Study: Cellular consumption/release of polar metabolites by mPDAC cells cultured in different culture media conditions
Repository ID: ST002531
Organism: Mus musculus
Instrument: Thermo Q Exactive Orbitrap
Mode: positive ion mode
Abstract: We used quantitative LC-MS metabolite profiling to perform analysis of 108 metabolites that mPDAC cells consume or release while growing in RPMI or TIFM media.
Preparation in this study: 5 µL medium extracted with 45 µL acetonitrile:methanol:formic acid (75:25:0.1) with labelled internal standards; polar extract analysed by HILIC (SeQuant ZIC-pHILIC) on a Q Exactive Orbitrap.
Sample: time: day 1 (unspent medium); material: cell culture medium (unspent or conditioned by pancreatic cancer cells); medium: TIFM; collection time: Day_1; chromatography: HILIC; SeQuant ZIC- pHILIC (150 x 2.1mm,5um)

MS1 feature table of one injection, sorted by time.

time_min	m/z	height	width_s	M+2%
14.96	217.119	3.7e4	11	-
15.00	138.055	6.3e4	12	-
15.00	424.000	4.6e4	7	-
15.00	341.045	4.1e4	8	-
15.02	234.134	4.4e4	12	-
15.02	662.507	4.0e4	18	-
15.02	86.097	3.6e4	14	-
15.04	159.517	6.1e4	12	-
15.04	187.091	3.7e4	27	-
15.06	181.105	4.5e4	17	-
15.08	181.160	7.5e4	6	-
15.10	246.207	5.5e4	12	-
15.10	137.984	4.7e4	22	-
15.12	104.107	6.3e5	39	-
15.12	74.079	1.1e5	8	-
15.12	180.108	5.7e4	21	-
15.14	424.070	4.5e4	6	-
15.16	189.135	5.9e4	21	-
15.16	210.088	4.0e4	29	-
15.18	181.166	6.4e4	7	-
15.34	212.087	6.5e4	16	-
15.36	259.171	7.7e4	30	-
15.62	212.085	6.9e4	32	-
15.64	139.051	5.3e4	24	-
15.75	104.067	5.0e4	28	-
15.77	139.051	5.4e4	16	-
15.85	274.960	9.3e4	21	-
15.85	279.916	5.3e4	18	-
15.87	257.934	2.2e5	19	-
15.89	262.889	6.9e4	17	-
15.89	159.514	3.9e4	21	-
15.91	354.926	3.7e4	18	-
15.93	337.900	6.3e4	16	-
15.93	284.871	5.4e4	18	-
16.31	212.085	7.0e4	47	-
